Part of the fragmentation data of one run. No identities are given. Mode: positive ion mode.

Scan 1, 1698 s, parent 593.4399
masses = [117.091, 283.263, 291.217, 349.255, 389.252, 407.294, 457.330, 465.339, 574.490, 591.395]
heights = [0.68, 0.61, 1.00, 0.69, 0.40, 0.82, 0.43, 0.48, 0.82, 0.91]

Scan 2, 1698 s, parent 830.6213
masses = [110.098, 133.083, 221.139, 411.889, 449.297, 460.354, 490.057, 766.562, 796.582, 830.620]
heights = [0.30, 0.29, 0.33, 0.28, 0.31, 0.33, 0.28, 0.28, 0.40, 1.00]

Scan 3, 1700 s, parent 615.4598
masses = [117.086, 133.084, 291.222, 399.236, 407.291, 415.252, 416.256, 597.454, 598.505, 599.508]
heights = [0.10, 0.06, 0.18, 0.08, 0.07, 1.00, 0.27, 0.22, 0.21, 0.08]

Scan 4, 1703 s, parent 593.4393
masses = [117.090, 291.215, 316.108, 349.252, 407.297, 465.343, 572.313, 573.467, 574.474, 591.414]
heights = [1.00, 0.46, 0.27, 0.61, 0.61, 0.86, 0.39, 0.58, 0.61, 0.63]

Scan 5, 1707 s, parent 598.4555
masses = [255.232, 415.263, 441.153, 545.415, 563.406, 581.434, 582.414, 583.430, 596.363, 598.460]
heights = [1.00, 0.23, 0.28, 0.55, 0.31, 0.92, 0.29, 0.49, 0.43, 0.79]

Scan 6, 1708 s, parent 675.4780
masses = [133.085, 285.279, 309.187, 327.762, 328.256, 329.309, 666.966, 667.464, 673.516, 675.483]
heights = [0.91, 1.00, 0.69, 0.59, 0.56, 0.89, 0.58, 0.63, 0.51, 0.94]

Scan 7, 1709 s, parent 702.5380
masses = [133.084, 271.256, 503.291, 504.311, 685.508, 686.502, 687.499, 688.439, 700.547, 702.533]
heights = [0.04, 0.04, 0.07, 0.06, 0.29, 0.11, 0.04, 0.03, 0.06, 1.00]

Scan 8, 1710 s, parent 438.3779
masses = [105.066, 107.097, 133.090, 294.929, 313.243, 324.078, 357.151, 421.347, 422.350, 423.364]
heights = [0.23, 0.12, 0.13, 0.17, 0.15, 0.62, 0.26, 1.00, 0.27, 0.14]

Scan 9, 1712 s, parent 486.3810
masses = [101.059, 105.067, 107.049, 133.097, 287.223, 291.229, 335.252, 349.266, 469.343, 484.476]
heights = [0.20, 0.29, 0.20, 0.16, 0.18, 1.00, 0.54, 0.20, 0.26, 0.16]

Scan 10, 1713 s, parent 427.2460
masses = [109.094, 301.137, 311.285, 315.115, 317.129, 373.343, 391.358, 425.304, 425.434, 427.245]
heights = [0.04, 0.14, 0.04, 0.06, 0.05, 0.09, 0.23, 0.08, 0.04, 1.00]

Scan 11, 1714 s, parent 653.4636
masses = [133.085, 265.172, 285.279, 309.182, 329.303, 349.775, 371.230, 644.963, 651.522, 653.467]
heights = [0.76, 0.49, 0.72, 0.34, 0.79, 0.37, 0.32, 0.33, 0.33, 1.00]

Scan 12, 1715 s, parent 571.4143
masses = [117.091, 291.224, 355.214, 371.226, 407.296, 465.340, 553.425, 557.409, 569.326, 571.419]
heights = [0.64, 0.49, 0.70, 1.00, 0.57, 0.32, 0.40, 0.34, 0.62, 0.62]

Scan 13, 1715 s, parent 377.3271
masses = [109.062, 115.068, 133.090, 147.025, 251.060, 301.092, 329.298, 340.362, 341.228, 359.199]
heights = [0.92, 0.47, 0.63, 0.52, 0.57, 0.44, 0.42, 0.43, 1.00, 0.42]

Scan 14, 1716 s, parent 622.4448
masses = [101.058, 283.198, 291.204, 375.167, 423.298, 437.310, 603.295, 607.382, 619.445, 620.403]
heights = [1.00, 0.09, 0.14, 0.08, 0.12, 0.09, 0.09, 0.09, 0.16, 0.15]

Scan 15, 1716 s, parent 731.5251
masses = [283.255, 316.099, 367.234, 391.312, 392.316, 615.411, 651.537, 698.487, 729.585, 731.522]
heights = [0.04, 0.03, 0.04, 0.03, 0.05, 0.03, 0.04, 0.04, 0.60, 1.00]

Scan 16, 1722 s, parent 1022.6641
masses = [338.231, 339.235, 441.271, 451.314, 452.314, 663.469, 664.471, 685.445, 686.447, 891.580]
heights = [0.77, 0.20, 0.20, 0.30, 0.09, 0.31, 0.16, 1.00, 0.42, 0.13]

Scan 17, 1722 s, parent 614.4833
masses = [130.036, 133.084, 315.286, 327.209, 415.252, 533.361, 597.454, 598.466, 599.473, 614.483]
heights = [0.05, 0.10, 0.06, 0.05, 0.28, 0.05, 0.85, 0.48, 0.12, 1.00]

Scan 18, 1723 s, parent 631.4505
masses = [133.086, 265.159, 285.281, 309.190, 329.304, 353.221, 395.367, 413.374, 414.381, 622.941]
heights = [0.68, 0.29, 0.58, 0.29, 0.71, 0.37, 0.45, 1.00, 0.68, 0.32]

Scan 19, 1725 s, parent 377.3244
masses = [109.116, 152.067, 251.044, 252.049, 255.232, 273.254, 299.251, 334.228, 335.163, 340.267]
heights = [0.38, 0.60, 1.00, 0.89, 0.93, 0.39, 0.59, 0.43, 0.44, 0.38]

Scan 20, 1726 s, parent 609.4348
masses = [133.084, 285.282, 309.193, 327.198, 329.299, 353.212, 355.075, 397.239, 485.280, 575.470]
heights = [0.87, 0.60, 0.69, 0.83, 1.00, 0.69, 0.57, 0.50, 0.46, 0.43]

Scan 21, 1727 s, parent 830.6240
masses = [316.117, 332.227, 349.250, 379.315, 615.404, 692.333, 746.528, 814.580, 815.626, 830.621]
heights = [0.07, 0.06, 0.07, 0.07, 0.07, 0.07, 0.07, 0.09, 0.14, 1.00]

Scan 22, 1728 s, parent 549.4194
masses = [117.088, 291.216, 349.259, 407.297, 408.296, 447.180, 465.335, 523.412, 546.483, 547.364]
heights = [0.75, 1.00, 0.61, 0.90, 0.29, 0.25, 0.41, 0.24, 0.53, 0.50]

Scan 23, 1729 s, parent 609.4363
masses = [117.087, 133.085, 265.159, 285.279, 309.189, 327.193, 329.303, 353.218, 397.239, 600.911]
heights = [0.45, 0.98, 0.44, 1.00, 0.49, 0.38, 0.75, 0.85, 0.54, 0.36]

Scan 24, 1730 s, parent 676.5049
masses = [121.066, 291.227, 313.207, 379.270, 399.240, 400.237, 525.371, 526.380, 659.470, 660.479]
heights = [0.20, 1.00, 0.24, 0.17, 0.22, 0.22, 0.89, 0.42, 0.62, 0.19]

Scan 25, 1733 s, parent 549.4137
masses = [117.091, 291.214, 292.217, 309.227, 349.257, 407.297, 425.319, 465.334, 523.373, 547.385]
heights = [1.00, 0.50, 0.20, 0.17, 0.56, 0.61, 0.16, 0.31, 0.18, 0.24]

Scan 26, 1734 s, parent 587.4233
masses = [117.084, 133.083, 275.220, 283.177, 285.278, 291.222, 311.188, 329.303, 353.208, 397.237]
heights = [0.45, 0.40, 0.32, 0.29, 0.86, 0.35, 0.29, 1.00, 0.33, 0.32]

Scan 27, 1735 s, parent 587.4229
masses = [133.083, 265.166, 285.281, 309.192, 327.205, 329.304, 331.260, 353.215, 427.304, 571.421]
heights = [1.00, 0.21, 0.61, 0.22, 0.43, 0.59, 0.23, 0.45, 0.22, 0.21]

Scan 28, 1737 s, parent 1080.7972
masses = [117.089, 384.271, 441.267, 497.356, 610.440, 685.443, 709.514, 1068.718, 1069.700, 1080.791]
heights = [0.14, 0.24, 0.15, 0.31, 0.08, 0.30, 0.12, 0.48, 0.10, 1.00]

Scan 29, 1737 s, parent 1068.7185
masses = [370.258, 384.273, 441.267, 497.357, 685.446, 686.447, 709.502, 710.512, 937.615, 1068.714]
heights = [0.24, 0.94, 0.29, 0.59, 1.00, 0.38, 0.39, 0.16, 0.16, 0.65]

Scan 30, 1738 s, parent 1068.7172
masses = [384.272, 385.273, 441.268, 483.341, 497.357, 498.358, 685.449, 686.452, 709.504, 1068.716]
heights = [1.00, 0.26, 0.26, 0.25, 0.68, 0.27, 0.96, 0.25, 0.40, 0.62]

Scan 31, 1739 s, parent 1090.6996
masses = [101.058, 707.432, 846.507, 847.507, 977.602, 978.610, 1070.721, 1071.719, 1072.672, 1090.694]
heights = [0.06, 0.05, 0.08, 0.03, 0.04, 0.03, 0.03, 0.03, 0.03, 1.00]

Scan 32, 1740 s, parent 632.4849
masses = [269.173, 291.229, 331.259, 335.255, 337.197, 355.210, 380.331, 481.352, 615.442, 616.444]
heights = [0.22, 0.37, 0.25, 0.45, 0.25, 0.73, 0.51, 0.94, 1.00, 0.31]

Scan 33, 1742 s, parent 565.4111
masses = [133.084, 281.296, 285.275, 309.192, 312.326, 329.302, 353.219, 357.147, 397.245, 562.564]
heights = [0.65, 0.25, 1.00, 0.47, 0.39, 0.69, 0.44, 0.35, 0.35, 0.30]

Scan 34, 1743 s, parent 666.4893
masses = [101.052, 109.095, 117.091, 291.219, 351.287, 357.144, 407.298, 419.317, 663.559, 664.478]
heights = [0.31, 0.34, 0.65, 0.28, 0.26, 1.00, 0.31, 0.29, 0.27, 0.42]

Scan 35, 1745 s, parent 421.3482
masses = [105.072, 109.098, 112.085, 149.022, 254.249, 297.235, 303.097, 309.091, 366.306, 419.331]
heights = [0.68, 0.45, 0.44, 0.62, 0.45, 0.81, 0.80, 0.50, 1.00, 0.97]

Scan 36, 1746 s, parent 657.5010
masses = [146.077, 154.082, 273.149, 459.271, 621.484, 639.493, 640.499, 641.498, 655.427, 657.496]
heights = [0.12, 0.09, 0.30, 0.09, 0.10, 1.00, 0.47, 0.13, 0.09, 0.43]

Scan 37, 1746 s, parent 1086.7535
masses = [384.274, 385.274, 441.268, 497.357, 498.361, 685.448, 686.448, 709.504, 1068.720, 1069.715]
heights = [0.97, 0.26, 0.32, 1.00, 0.36, 0.75, 0.29, 0.33, 0.84, 0.79]

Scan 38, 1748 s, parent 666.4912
masses = [117.088, 291.213, 349.258, 357.152, 391.311, 407.304, 527.330, 663.569, 664.440, 664.566]
heights = [1.00, 0.49, 0.60, 0.70, 0.37, 0.82, 0.33, 0.65, 0.48, 0.77]

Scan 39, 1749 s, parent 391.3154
masses = [93.092, 109.102, 133.079, 189.155, 251.042, 374.232, 375.257, 377.327, 389.251, 391.317]
heights = [0.02, 0.02, 0.02, 0.02, 0.04, 0.03, 0.02, 0.14, 0.03, 1.00]

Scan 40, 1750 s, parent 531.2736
masses = [101.058, 119.082, 147.079, 263.131, 357.154, 399.300, 433.170, 528.525, 529.343, 529.490]
heights = [0.69, 0.69, 0.38, 0.48, 1.00, 0.60, 0.37, 0.64, 0.75, 0.34]

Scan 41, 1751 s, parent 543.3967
masses = [133.085, 283.183, 285.281, 292.051, 309.188, 327.215, 329.302, 353.216, 397.245, 503.296]
heights = [1.00, 0.25, 0.73, 0.28, 0.39, 0.28, 0.50, 0.33, 0.42, 0.27]

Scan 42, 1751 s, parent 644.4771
masses = [117.090, 291.206, 335.162, 336.339, 376.197, 380.319, 429.241, 609.406, 642.496, 644.481]
heights = [0.60, 0.66, 0.62, 0.29, 0.25, 0.29, 0.58, 0.26, 0.89, 1.00]

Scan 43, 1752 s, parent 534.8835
masses = [91.053, 101.057, 119.080, 298.325, 357.145, 358.161, 399.205, 499.344, 532.378, 533.323]
heights = [0.28, 1.00, 0.35, 0.26, 0.47, 0.43, 0.28, 0.28, 0.51, 0.87]

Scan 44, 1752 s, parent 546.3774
masses = [117.086, 119.083, 133.081, 291.220, 305.246, 330.313, 407.297, 531.268, 543.564, 544.494]
heights = [0.86, 1.00, 0.46, 0.75, 0.30, 0.23, 0.36, 0.36, 0.30, 0.33]

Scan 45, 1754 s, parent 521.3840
masses = [133.089, 270.078, 288.090, 312.122, 330.134, 344.077, 377.206, 404.126, 518.347, 519.359]
heights = [0.28, 0.60, 1.00, 0.25, 0.27, 0.31, 0.68, 0.23, 0.22, 0.41]

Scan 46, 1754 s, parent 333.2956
masses = [95.078, 98.064, 107.094, 111.111, 132.079, 143.103, 283.189, 302.313, 313.260, 331.196]
heights = [0.77, 0.91, 0.86, 0.95, 0.86, 0.98, 1.00, 0.84, 0.86, 1.00]

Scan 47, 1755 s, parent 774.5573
masses = [103.036, 280.096, 316.115, 339.284, 561.305, 562.311, 590.399, 603.532, 604.530, 774.559]
heights = [0.26, 0.04, 0.06, 0.04, 0.19, 0.19, 0.04, 0.35, 0.10, 1.00]

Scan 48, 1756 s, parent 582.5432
masses = [255.226, 283.260, 284.267, 329.215, 330.218, 443.275, 567.440, 580.404, 580.597, 582.545]
heights = [0.07, 0.29, 0.04, 0.19, 0.04, 0.03, 0.04, 0.03, 0.07, 1.00]

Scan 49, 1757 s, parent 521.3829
masses = [133.085, 270.071, 285.274, 288.088, 309.189, 329.300, 404.132, 459.270, 518.333, 519.343]
heights = [1.00, 0.66, 0.34, 0.97, 0.33, 0.38, 0.22, 0.23, 0.29, 0.54]

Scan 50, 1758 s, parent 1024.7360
masses = [133.086, 357.152, 370.257, 483.339, 686.443, 923.602, 1007.696, 1008.677, 1009.707, 1024.728]
heights = [0.07, 0.03, 0.06, 0.06, 0.04, 0.07, 0.04, 0.03, 0.04, 1.00]

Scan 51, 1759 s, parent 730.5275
masses = [103.036, 323.250, 473.257, 517.284, 518.289, 713.538, 714.512, 727.570, 728.474, 730.537]
heights = [0.13, 0.03, 0.02, 0.35, 0.07, 0.02, 0.03, 0.02, 0.04, 1.00]

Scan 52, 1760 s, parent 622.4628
masses = [117.092, 291.215, 349.251, 353.261, 407.304, 408.297, 467.301, 485.329, 523.393, 620.354]
heights = [0.48, 0.98, 1.00, 0.56, 0.89, 0.53, 0.38, 0.50, 0.49, 0.44]

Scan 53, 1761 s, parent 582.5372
masses = [255.228, 281.244, 283.263, 323.189, 371.219, 385.243, 411.311, 567.446, 580.605, 582.539]
heights = [0.05, 0.07, 0.16, 0.04, 0.06, 0.04, 0.04, 0.10, 0.17, 1.00]

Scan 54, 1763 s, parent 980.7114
masses = [117.087, 133.083, 357.141, 529.308, 669.362, 963.672, 964.687, 965.681, 966.687, 980.708]
heights = [0.03, 0.11, 0.05, 0.04, 0.03, 0.05, 0.07, 0.03, 0.03, 1.00]

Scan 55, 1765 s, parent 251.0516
masses = [95.047, 97.046, 111.065, 113.007, 126.042, 152.059, 153.063, 155.055, 249.242, 251.048]
heights = [0.39, 0.19, 0.20, 0.19, 0.16, 0.45, 0.20, 0.20, 0.14, 1.00]

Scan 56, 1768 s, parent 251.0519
masses = [95.047, 96.043, 99.036, 107.034, 116.060, 121.021, 127.064, 152.061, 152.169, 153.062]
heights = [0.48, 0.18, 0.17, 0.16, 0.16, 0.11, 0.05, 1.00, 0.05, 0.13]

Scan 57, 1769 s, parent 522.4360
masses = [130.159, 145.121, 270.075, 288.082, 289.082, 289.237, 344.081, 505.384, 520.172, 520.319]
heights = [0.43, 1.00, 0.42, 0.61, 0.11, 0.09, 0.14, 0.12, 0.58, 0.10]

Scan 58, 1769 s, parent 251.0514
masses = [95.046, 105.068, 112.029, 116.051, 123.104, 124.084, 152.082, 153.068, 168.052, 169.058]
heights = [1.00, 0.32, 0.31, 0.29, 0.24, 0.37, 0.34, 0.91, 0.27, 0.31]

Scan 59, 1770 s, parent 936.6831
masses = [113.053, 133.078, 285.290, 399.257, 441.261, 521.337, 920.640, 921.640, 933.329, 936.675]
heights = [0.61, 0.85, 0.38, 0.32, 0.32, 0.36, 0.90, 1.00, 0.36, 0.51]

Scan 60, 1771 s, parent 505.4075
masses = [95.079, 101.057, 105.065, 120.042, 357.234, 463.231, 464.240, 465.277, 487.317, 503.402]
heights = [0.16, 0.10, 0.15, 0.10, 0.11, 1.00, 0.38, 0.10, 0.10, 0.28]

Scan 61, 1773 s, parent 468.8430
masses = [133.083, 357.149, 427.282, 429.298, 448.315, 449.273, 453.326, 466.333, 466.521, 467.328]
heights = [0.14, 0.14, 0.17, 0.19, 0.13, 0.12, 0.21, 0.88, 0.62, 1.00]

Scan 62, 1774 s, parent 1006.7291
masses = [101.058, 102.058, 333.223, 685.448, 990.660, 1006.719]
heights = [0.80, 0.05, 0.03, 0.03, 0.03, 1.00]

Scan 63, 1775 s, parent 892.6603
masses = [111.112, 329.312, 361.099, 503.279, 505.244, 505.405, 542.367, 592.393, 876.602, 877.642]
heights = [0.46, 0.65, 0.41, 0.42, 0.67, 1.00, 0.99, 0.44, 0.63, 0.54]

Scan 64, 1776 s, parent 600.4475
masses = [117.087, 273.190, 291.217, 295.213, 407.291, 465.342, 570.393, 583.473, 598.467, 600.443]
heights = [0.73, 0.34, 0.73, 0.29, 1.00, 0.56, 0.43, 0.31, 0.39, 0.50]

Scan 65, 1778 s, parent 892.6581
masses = [133.085, 281.168, 295.101, 504.291, 505.303, 505.415, 859.537, 876.614, 877.646, 878.601]
heights = [0.80, 0.29, 0.27, 0.46, 0.44, 1.00, 0.31, 0.52, 0.80, 0.35]

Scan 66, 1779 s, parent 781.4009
masses = [251.047, 252.052, 292.073, 383.273, 391.199, 391.308, 392.237, 393.306, 394.297, 429.300]
heights = [1.00, 0.26, 0.09, 0.08, 0.51, 0.30, 0.15, 0.52, 0.08, 0.11]

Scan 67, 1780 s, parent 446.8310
masses = [91.046, 105.073, 391.344, 409.375, 410.346, 411.353, 413.276, 428.293, 444.379, 445.292]
heights = [0.60, 0.68, 0.78, 0.64, 0.54, 0.94, 0.58, 0.48, 0.70, 1.00]

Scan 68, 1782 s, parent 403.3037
masses = [101.055, 111.001, 129.087, 137.097, 260.241, 277.227, 307.294, 366.303, 367.289, 401.358]
heights = [0.67, 0.38, 1.00, 0.36, 0.38, 0.38, 0.44, 0.37, 0.44, 0.54]

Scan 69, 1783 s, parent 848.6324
masses = [117.089, 285.269, 353.217, 425.281, 459.324, 831.597, 832.612, 833.604, 834.594, 848.620]
heights = [0.11, 0.07, 0.07, 0.09, 0.06, 0.21, 0.46, 0.21, 0.06, 1.00]

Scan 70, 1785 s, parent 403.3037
masses = [109.101, 129.026, 129.088, 132.056, 171.143, 251.050, 295.223, 296.228, 345.262, 365.310]
heights = [0.42, 0.42, 0.48, 0.48, 0.56, 0.93, 1.00, 0.81, 0.88, 0.63]

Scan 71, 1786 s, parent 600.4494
masses = [117.088, 291.214, 349.263, 350.260, 353.240, 407.299, 415.263, 465.336, 537.326, 597.558]
heights = [1.00, 0.85, 0.62, 0.21, 0.19, 0.54, 0.18, 0.27, 0.30, 0.23]

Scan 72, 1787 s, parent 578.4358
masses = [115.075, 117.090, 118.092, 291.220, 309.228, 349.253, 367.257, 407.293, 465.329, 515.347]
heights = [0.37, 1.00, 0.19, 0.57, 0.28, 0.45, 0.20, 0.33, 0.24, 0.26]

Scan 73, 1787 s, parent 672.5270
masses = [279.191, 283.260, 284.283, 459.279, 460.279, 652.531, 653.509, 655.485, 670.521, 672.522]
heights = [0.09, 0.12, 0.12, 1.00, 0.23, 0.06, 0.06, 0.11, 0.11, 1.00]

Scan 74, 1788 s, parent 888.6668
masses = [101.063, 116.070, 357.238, 462.882, 490.340, 494.337, 501.358, 501.522, 502.425, 841.635]
heights = [0.17, 0.11, 0.10, 0.17, 0.12, 0.11, 1.00, 0.11, 0.13, 0.14]

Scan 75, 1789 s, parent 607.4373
masses = [101.057, 281.047, 283.033, 285.018, 291.224, 299.055, 307.257, 355.070, 356.071, 415.034]
heights = [0.69, 0.08, 0.09, 0.10, 0.08, 0.15, 0.24, 1.00, 0.13, 0.15]

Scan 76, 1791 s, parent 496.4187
masses = [130.036, 283.173, 301.273, 494.562]
heights = [0.04, 0.08, 0.04, 1.00]

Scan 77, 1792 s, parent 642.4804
masses = [103.035, 285.280, 329.279, 429.227, 498.264, 625.448, 626.460, 627.458, 640.561, 642.482]
heights = [0.28, 0.11, 0.09, 0.14, 0.17, 0.39, 0.08, 0.12, 0.17, 1.00]

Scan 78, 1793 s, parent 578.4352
masses = [117.088, 291.213, 349.252, 360.140, 387.144, 396.230, 407.299, 478.138, 479.142, 487.274]
heights = [1.00, 0.45, 0.37, 0.27, 0.33, 0.38, 0.33, 0.97, 0.27, 0.54]

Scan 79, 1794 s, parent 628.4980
masses = [101.055, 133.085, 283.264, 327.205, 415.252, 416.255, 611.459, 612.476, 626.524, 628.497]
heights = [0.04, 0.06, 0.21, 0.06, 1.00, 0.17, 0.08, 0.06, 0.04, 0.50]

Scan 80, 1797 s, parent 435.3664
masses = [95.047, 100.110, 251.045, 278.210, 310.275, 311.273, 381.373, 401.311, 419.322, 433.316]
heights = [0.13, 0.22, 1.00, 0.16, 0.45, 0.29, 0.15, 0.18, 0.13, 0.48]

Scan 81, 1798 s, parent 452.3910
masses = [133.081, 273.024, 301.270, 359.299, 377.321, 394.301, 413.182, 414.182, 435.357, 450.356]
heights = [0.06, 0.27, 0.32, 0.09, 0.05, 0.06, 1.00, 0.08, 0.17, 0.07]

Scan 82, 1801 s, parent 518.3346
masses = [98.094, 130.159, 270.070, 288.081, 392.287, 394.305, 488.287, 490.297, 516.323, 518.333]
heights = [0.14, 0.03, 0.05, 0.07, 0.05, 0.04, 0.06, 0.05, 0.38, 1.00]

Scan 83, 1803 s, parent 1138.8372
masses = [115.073, 117.088, 367.273, 531.331, 582.407, 806.727, 1121.844, 1122.791, 1136.857, 1138.832]
heights = [0.03, 0.12, 0.01, 0.01, 0.01, 0.01, 0.01, 0.01, 0.01, 1.00]

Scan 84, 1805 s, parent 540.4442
masses = [283.178, 283.249, 327.200, 328.202, 523.420, 524.409, 537.579, 538.583]
heights = [0.04, 0.04, 1.00, 0.14, 0.10, 0.03, 0.03, 0.16]

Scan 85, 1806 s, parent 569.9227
masses = [117.089, 283.174, 287.264, 371.227, 551.406, 552.457, 566.629, 567.313, 567.626, 568.404]
heights = [0.26, 0.17, 0.15, 0.36, 0.17, 0.16, 0.20, 0.14, 1.00, 0.33]

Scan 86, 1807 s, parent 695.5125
masses = [117.089, 291.208, 349.258, 351.248, 357.147, 407.292, 465.346, 551.497, 552.499, 693.468]
heights = [0.82, 0.56, 0.63, 0.46, 0.95, 0.48, 0.59, 0.57, 0.54, 1.00]

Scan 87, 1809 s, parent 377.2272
masses = [100.071, 107.079, 115.051, 156.135, 286.761, 299.244, 304.266, 360.294, 375.273, 377.223]
heights = [0.25, 0.13, 0.09, 1.00, 0.08, 0.09, 0.08, 0.08, 0.25, 0.56]

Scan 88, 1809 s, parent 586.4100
masses = [101.056, 283.260, 284.264, 291.227, 325.334, 327.282, 371.228, 426.358, 552.477, 584.389]
heights = [0.28, 1.00, 0.25, 0.07, 0.09, 0.07, 0.21, 0.07, 0.06, 0.15]

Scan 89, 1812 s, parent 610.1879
masses = [281.046, 285.004, 299.059, 355.070, 356.071, 357.072, 358.068, 415.031, 418.991, 610.188]
heights = [0.09, 0.16, 0.18, 1.00, 0.35, 0.20, 0.09, 0.13, 0.10, 0.24]

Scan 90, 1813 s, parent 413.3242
masses = [109.100, 273.030, 325.262, 361.307, 362.312, 379.317, 397.330, 398.310, 411.315, 413.321]
heights = [0.01, 0.04, 0.01, 0.04, 0.02, 0.01, 0.04, 0.01, 0.01, 1.00]

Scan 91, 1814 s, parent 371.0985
masses = [106.086, 311.288, 324.315, 338.305, 354.320, 355.066, 356.280, 368.429, 369.294, 369.422]
heights = [0.12, 0.23, 0.14, 0.13, 0.12, 0.11, 0.36, 0.13, 0.30, 1.00]

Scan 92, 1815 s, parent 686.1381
masses = [117.090, 133.093, 301.269, 341.770, 363.794, 539.389, 668.536, 669.494, 671.489, 684.531]
heights = [0.42, 0.46, 0.39, 0.30, 0.39, 0.30, 0.31, 1.00, 0.34, 0.36]

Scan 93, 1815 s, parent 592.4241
masses = [277.114, 281.308, 291.187, 309.320, 310.311, 573.351, 574.445, 590.427, 590.594, 592.430]
heights = [0.06, 0.06, 0.07, 0.18, 0.21, 0.06, 0.07, 0.07, 0.54, 1.00]

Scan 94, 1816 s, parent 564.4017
masses = [101.056, 130.160, 283.258, 284.271, 295.247, 298.347, 415.227, 507.361, 561.384, 562.389]
heights = [1.00, 0.12, 0.75, 0.25, 0.13, 0.21, 0.16, 0.11, 0.17, 0.14]

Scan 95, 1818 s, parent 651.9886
masses = [117.089, 291.214, 309.270, 340.292, 349.255, 407.296, 465.336, 633.441, 649.441, 650.423]
heights = [0.96, 0.78, 0.36, 0.28, 1.00, 0.85, 0.52, 0.26, 0.96, 0.62]

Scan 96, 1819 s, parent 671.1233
masses = [117.090, 291.212, 313.305, 349.261, 350.256, 353.220, 407.302, 459.287, 655.494, 656.493]
heights = [0.53, 0.30, 0.28, 0.24, 0.17, 0.20, 0.21, 0.19, 1.00, 0.28]

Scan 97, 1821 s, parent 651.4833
masses = [117.089, 291.215, 292.217, 307.260, 309.274, 349.256, 407.304, 465.346, 523.373, 649.438]
heights = [1.00, 0.99, 0.23, 0.27, 0.31, 0.55, 0.69, 0.42, 0.21, 0.49]

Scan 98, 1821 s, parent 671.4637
masses = [117.089, 133.087, 265.156, 291.214, 313.299, 349.255, 357.324, 407.295, 655.483, 671.473]
heights = [1.00, 0.33, 0.31, 0.41, 0.42, 0.58, 0.31, 0.42, 0.38, 0.33]

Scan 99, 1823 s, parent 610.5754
masses = [283.263, 284.266, 285.010, 299.058, 311.291, 312.296, 355.068, 356.070, 357.066, 610.574]
heights = [0.43, 0.08, 0.02, 0.04, 0.07, 0.02, 0.22, 0.08, 0.03, 1.00]

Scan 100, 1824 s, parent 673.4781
masses = [117.087, 133.080, 291.210, 313.301, 349.254, 407.297, 459.275, 465.337, 523.388, 655.501]
heights = [1.00, 0.16, 0.49, 0.19, 0.43, 0.40, 0.21, 0.43, 0.19, 0.17]

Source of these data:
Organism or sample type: Streptomyces
Mass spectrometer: micrOTOF-Q II
Preparation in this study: Cultures in A1 liquid medium extracted with ethyl acetate; reverse phase C18 LC-MS on micrOTOF-Q II, electrospray positive mode.
This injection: extract: ethyl acetate; insecticidal activity class: C; method: C18 reverse phase, ESI positive, micrOTOF-Q II; setting: deep sea; medium: A1 liquid medium; material: bacterial culture extract
Title: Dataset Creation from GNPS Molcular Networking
